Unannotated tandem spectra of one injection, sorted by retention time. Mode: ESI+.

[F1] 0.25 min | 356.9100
90.9766 100
220.9346 59
221.9383 2
288.9215 28

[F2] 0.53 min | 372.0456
89.0597 5
91.0572 4
133.0857 3
232.0732 36
233.0767 7
260.0678 100
261.0714 18
278.0784 6
304.0576 4

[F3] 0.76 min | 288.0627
71.0858 4
90.9767 100
111.0434 5
154.0860 8
212.0922 8
220.9345 28
224.0925 28
237.9069 9
242.1019 17
288.0621 33

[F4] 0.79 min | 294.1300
64.9785 3
90.9765 6
95.0857 5
137.0952 4
160.8691 3
192.1019 5
262.1072 100
263.1101 18
294.1329 61

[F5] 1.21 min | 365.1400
191.0934 7
206.1175 100
265.9838 5
365.1366 64

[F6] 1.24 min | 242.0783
81.0700 7
95.0854 8
99.0442 10
135.0797 5
191.0225 12
194.9434 9
196.1270 7
219.8195 7
233.1432 5
242.0788 100

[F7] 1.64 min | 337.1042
101.0597 3
188.1069 6
189.1152 6
216.1018 20
234.1128 7
234.1485 4
248.1264 5
262.1434 100
294.1693 24
337.1042 87

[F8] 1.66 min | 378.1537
188.1073 21
189.1132 8
228.1018 100
229.1050 15
260.0896 3
261.0970 2
288.1239 14
289.1225 2
302.1382 10
378.1544 11

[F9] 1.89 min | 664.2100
207.0265 19
210.0890 100
211.0925 12
228.0997 80
229.1034 11
324.1210 11
342.1310 19
368.1115 14
386.1214 79
387.1252 15

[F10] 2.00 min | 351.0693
90.9765 8
119.1499 1
149.0594 2
173.0948 47
174.0979 4
205.0848 41
206.0876 6
232.9280 1
287.1061 2
351.0693 100

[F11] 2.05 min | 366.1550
90.9767 7
192.1018 100
193.1052 12
206.1175 11

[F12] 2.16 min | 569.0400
92.0494 8
108.0444 19
130.0166 3
156.0114 100
157.0150 6
285.0203 59
286.0230 8

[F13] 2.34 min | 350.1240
90.9766 29
149.0598 5
194.1166 4
220.9345 4
272.0909 5
282.9040 4
290.1013 5
332.1126 66
333.1144 12
350.1240 100

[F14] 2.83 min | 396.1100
71.0777 4
102.8512 4
169.0632 6
176.0274 5
180.0325 7
204.0322 100
206.0492 6
220.0270 85
267.9937 73
396.1059 56

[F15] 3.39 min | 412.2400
64.9778 6
77.0919 5
80.9478 11
243.0900 10
274.0032 6
371.2097 100
372.2145 12
377.2265 24
389.2214 99
390.2255 26

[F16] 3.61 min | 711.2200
298.0742 2
316.0852 13
328.0846 3
334.0958 4
346.0966 2
370.0592 5
398.0910 100
399.0943 19
416.1017 26
417.1055 5

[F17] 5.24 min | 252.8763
57.0704 3
73.0285 3
87.0441 30
89.0598 3
97.1010 3
131.0701 4
152.0064 11
184.8887 100
185.8886 12
195.0116 9

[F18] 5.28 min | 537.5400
64.9778 10
80.9480 10
167.0554 9
281.2940 36
282.2780 100
283.2604 10
283.2829 13
299.0605 14
299.3044 26
457.3455 7

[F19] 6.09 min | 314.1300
105.0334 13
149.0597 86
249.8715 2
256.1196 7
268.0965 100
269.0998 15
286.1065 41
287.1100 10

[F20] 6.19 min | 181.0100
57.9352 3
98.9612 10
116.9718 100
117.9807 4
125.9722 5
139.9878 91
140.0817 3
140.9958 18
148.9617 3
164.0818 8

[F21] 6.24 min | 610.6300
281.2949 32
282.2775 100
283.2833 8
299.3045 35
309.2954 8
309.3263 23
310.3087 67
311.3145 13
327.3369 12
565.5695 10

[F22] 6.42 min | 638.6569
74.0970 4
133.8270 4
283.0038 3
309.3259 34
310.3093 100
311.3125 16
327.3374 28
558.0948 4
593.5978 15
594.5974 4

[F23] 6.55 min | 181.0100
98.9612 10
116.9718 100
125.9722 6
138.1025 7
139.0976 5
139.9877 93
140.0815 9
140.9958 19
141.0658 5
164.0816 7

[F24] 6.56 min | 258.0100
64.9777 2
80.9480 3
87.9770 100
90.9768 11
104.0082 74
105.0038 11
147.0141 18
148.0093 6
155.9643 4
190.0198 22

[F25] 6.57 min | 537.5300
64.9778 4
113.0858 3
167.0557 3
281.2944 29
282.2777 100
283.2829 19
299.0608 11
299.3052 33
300.3083 4
429.7760 3

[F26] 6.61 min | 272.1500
124.0867 8
135.0029 11
149.0707 6
162.9976 14
230.1402 50
231.1235 22
231.1430 5
232.0692 41
232.1276 3
272.1499 100

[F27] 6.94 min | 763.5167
59.0608 38
60.0448 10
101.0709 100
102.0742 3

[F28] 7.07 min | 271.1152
90.9765 10
124.0867 10
135.0028 44
148.0866 9
149.0709 7
162.9977 29
184.8883 9
230.1401 100
231.1239 41
271.1147 93

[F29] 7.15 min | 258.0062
80.9480 13
87.9770 100
90.9767 9
104.0082 75
105.0036 10
147.0139 14
148.0090 4
190.0196 20

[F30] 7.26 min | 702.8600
59.0496 8
64.9777 3
90.9766 47
158.9641 46
162.9979 3
186.0833 2
226.9514 100
294.9386 2
362.9251 14
430.9130 3

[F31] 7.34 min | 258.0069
80.9480 11
87.9771 100
90.9765 10
104.0083 75
105.0035 11
120.9871 4
147.0141 14
148.0092 4
155.9644 4
190.0197 22

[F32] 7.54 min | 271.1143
90.9766 8
124.0867 8
135.0027 41
148.0868 7
149.0708 8
162.9978 23
184.8886 6
230.1401 83
231.1242 38
271.1150 100

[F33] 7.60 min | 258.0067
80.9479 7
87.9770 100
90.9766 5
104.0082 70
105.0035 12
120.9871 3
147.0140 15
148.0092 5
155.9643 4
190.0198 20

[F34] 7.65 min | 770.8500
59.0496 4
90.9766 51
158.9642 60
215.8012 3
226.9513 100
362.9279 12
398.3181 3
432.1492 3
463.4050 3
715.7456 3

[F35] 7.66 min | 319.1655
64.9776 1
80.9479 3
82.9450 8
90.9765 3
182.8948 1
184.8888 15
213.1142 1
252.8770 1
278.1391 1
319.1662 100

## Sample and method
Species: Homo sapiens
MS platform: Q Exactive
Method: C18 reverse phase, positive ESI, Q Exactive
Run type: standard
Extract: ethanol-water (9:1)
